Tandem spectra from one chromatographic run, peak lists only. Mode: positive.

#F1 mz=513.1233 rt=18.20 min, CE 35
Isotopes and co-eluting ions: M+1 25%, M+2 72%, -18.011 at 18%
265.1154[999],
495.1455[65],
395.0390[61],
147.0774[47],
231.0807[39],
494.4144[27],
377.1417[27],
477.0892[24]

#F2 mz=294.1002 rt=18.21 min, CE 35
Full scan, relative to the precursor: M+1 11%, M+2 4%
276.9828[999],
204.9639[945],
276.2769[256],
190.0423[243],
248.1373[186],
208.1364[95],
258.1404[42],
285.2371[38],
119.0451[37],
259.0384[31],
249.0385[30],
191.0858[25],
173.0823[21],
162.1110[21]

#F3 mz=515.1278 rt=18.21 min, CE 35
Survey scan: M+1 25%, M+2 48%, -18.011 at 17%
266.9831[999],
265.1692[172],
497.0903[76],
397.0511[37],
230.9968[31],
496.2988[31],
147.1595[26],
149.0912[25],
395.0460[24]

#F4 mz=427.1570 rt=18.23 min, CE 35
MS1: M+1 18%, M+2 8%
295.1119[999],
296.1375[70],
150.1654[30],
282.1097[23]

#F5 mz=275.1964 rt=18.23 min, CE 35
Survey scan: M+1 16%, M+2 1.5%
100.0171[999],
229.2211[206],
231.1134[158],
170.1907[157],
84.9492[36],
102.0470[29]

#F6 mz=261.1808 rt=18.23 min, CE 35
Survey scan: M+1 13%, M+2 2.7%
102.0536[999],
243.1838[830],
132.0736[105],
244.2785[40],
217.2248[32],
215.0821[30],
86.0206[27]

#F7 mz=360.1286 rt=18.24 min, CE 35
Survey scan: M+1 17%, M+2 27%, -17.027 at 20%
181.0010[999],
163.0527[624],
324.9686[117],
342.3983[97],
197.9326[79]

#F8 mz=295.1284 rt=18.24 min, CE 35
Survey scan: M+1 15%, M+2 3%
166.0792[999],
120.0641[194],
278.0739[75],
150.1893[67],
277.0647[40]

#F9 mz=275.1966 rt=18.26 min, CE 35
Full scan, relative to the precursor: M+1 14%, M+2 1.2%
100.0828[999],
229.2895[204],
170.1289[144],
231.2040[124],
101.1190[56],
86.1146[44],
102.1222[39],
85.0507[37]

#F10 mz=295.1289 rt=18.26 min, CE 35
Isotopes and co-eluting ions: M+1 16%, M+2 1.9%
166.0775[999],
120.0982[205],
278.1691[78],
150.1069[39],
277.1847[31]

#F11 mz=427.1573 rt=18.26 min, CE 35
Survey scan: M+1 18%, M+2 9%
295.1010[999],
150.1751[28],
282.1059[27]

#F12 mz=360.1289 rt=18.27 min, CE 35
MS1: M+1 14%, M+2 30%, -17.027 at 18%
181.0017[999],
163.0795[582],
325.0186[120],
197.9526[87],
350.9626[24],
341.7140[23]

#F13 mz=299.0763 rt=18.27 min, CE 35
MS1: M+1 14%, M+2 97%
163.0681[999],
281.1204[94],
280.1990[23]

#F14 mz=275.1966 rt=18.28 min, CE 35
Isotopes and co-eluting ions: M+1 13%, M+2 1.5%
100.0266[999],
229.2505[161],
170.0950[151],
231.2247[113],
101.0641[50],
86.0882[42],
85.0471[35],
230.2040[27],
102.1018[22],
114.0320[21]

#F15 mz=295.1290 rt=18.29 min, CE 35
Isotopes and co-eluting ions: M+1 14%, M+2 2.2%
166.0638[999],
120.0670[158],
278.1008[60]

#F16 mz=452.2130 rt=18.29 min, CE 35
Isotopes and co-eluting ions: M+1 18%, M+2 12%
290.1404[999],
434.2219[131],
443.0264[50],
416.1477[23]

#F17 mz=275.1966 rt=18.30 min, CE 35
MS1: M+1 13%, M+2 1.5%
100.0458[999],
101.0510[642],
230.2321[288],
232.2509[229],
171.1145[150],
170.0611[76],
86.0127[53],
84.9677[42],
229.2078[40],
258.2343[33],
87.0971[28],
186.1069[25],
103.1289[22]

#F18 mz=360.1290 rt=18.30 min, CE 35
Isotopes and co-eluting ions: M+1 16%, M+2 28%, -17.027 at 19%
181.0270[999],
163.0834[633],
325.0404[130],
342.3569[127],
197.9941[79],
341.3086[45],
350.9027[31]

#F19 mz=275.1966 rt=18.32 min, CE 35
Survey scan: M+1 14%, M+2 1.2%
100.0255[999],
229.2347[196],
170.1721[140],
231.1693[127],
101.0838[56],
102.0253[33],
85.0256[30],
230.1862[24]

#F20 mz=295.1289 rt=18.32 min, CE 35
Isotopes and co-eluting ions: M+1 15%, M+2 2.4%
166.0762[999],
120.0571[205],
278.1289[82]

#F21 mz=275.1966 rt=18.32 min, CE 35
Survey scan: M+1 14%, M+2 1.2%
100.0264[999],
101.0553[661],
230.2018[296],
232.2564[213],
171.1014[183],
170.1335[104],
86.0903[73],
231.2659[56],
85.0505[49],
102.1038[29],
258.1259[24]

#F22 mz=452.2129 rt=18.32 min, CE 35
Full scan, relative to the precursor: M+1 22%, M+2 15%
290.1525[999],
434.1390[136],
443.2716[32]

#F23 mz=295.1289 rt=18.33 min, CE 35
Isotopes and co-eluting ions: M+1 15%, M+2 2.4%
167.0917[999],
166.1574[677],
121.1044[176],
120.0642[142],
279.1443[127],
278.1501[32]

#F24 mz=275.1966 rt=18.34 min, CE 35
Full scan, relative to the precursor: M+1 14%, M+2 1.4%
100.0497[999],
229.2041[182],
170.0753[143],
231.1391[141],
101.0073[55],
85.0429[36],
102.0744[34],
230.2707[27],
232.2448[21]

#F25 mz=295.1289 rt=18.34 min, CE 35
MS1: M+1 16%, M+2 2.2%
166.0638[999],
120.0703[200],
278.1301[73]

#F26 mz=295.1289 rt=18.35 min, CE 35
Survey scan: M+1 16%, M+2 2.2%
167.1043[999],
166.1094[582],
121.1180[158],
120.0836[133],
279.1248[100],
278.1847[38],
233.2030[21]

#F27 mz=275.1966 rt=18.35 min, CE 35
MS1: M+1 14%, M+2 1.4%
99.9571[999],
101.0466[656],
230.2168[262],
232.2799[229],
171.2023[191],
170.0606[81],
86.0283[66],
231.2888[52],
85.0109[46],
102.0441[35],
87.0420[21]

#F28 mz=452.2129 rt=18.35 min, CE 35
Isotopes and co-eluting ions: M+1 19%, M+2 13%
290.2221[999],
434.1456[220],
443.3050[35]

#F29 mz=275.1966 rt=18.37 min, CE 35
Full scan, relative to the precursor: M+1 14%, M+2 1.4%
100.0315[999],
231.1437[125],
170.1015[118],
101.1187[73],
86.1122[42],
84.9883[40],
230.2309[31],
102.0829[21]

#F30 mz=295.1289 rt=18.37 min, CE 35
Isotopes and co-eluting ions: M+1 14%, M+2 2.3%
166.0671[999],
120.0675[206],
278.1432[67]

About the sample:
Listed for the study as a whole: Physcomitrium patens, blank sample
Mass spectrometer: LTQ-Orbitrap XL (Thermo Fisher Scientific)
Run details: tissue: gametophore; strain: Gransden; organism: Physcomitrium patens; treatment: 18O treatment
Project: Physcomitrella patens metabolite analysis using stable isotopes
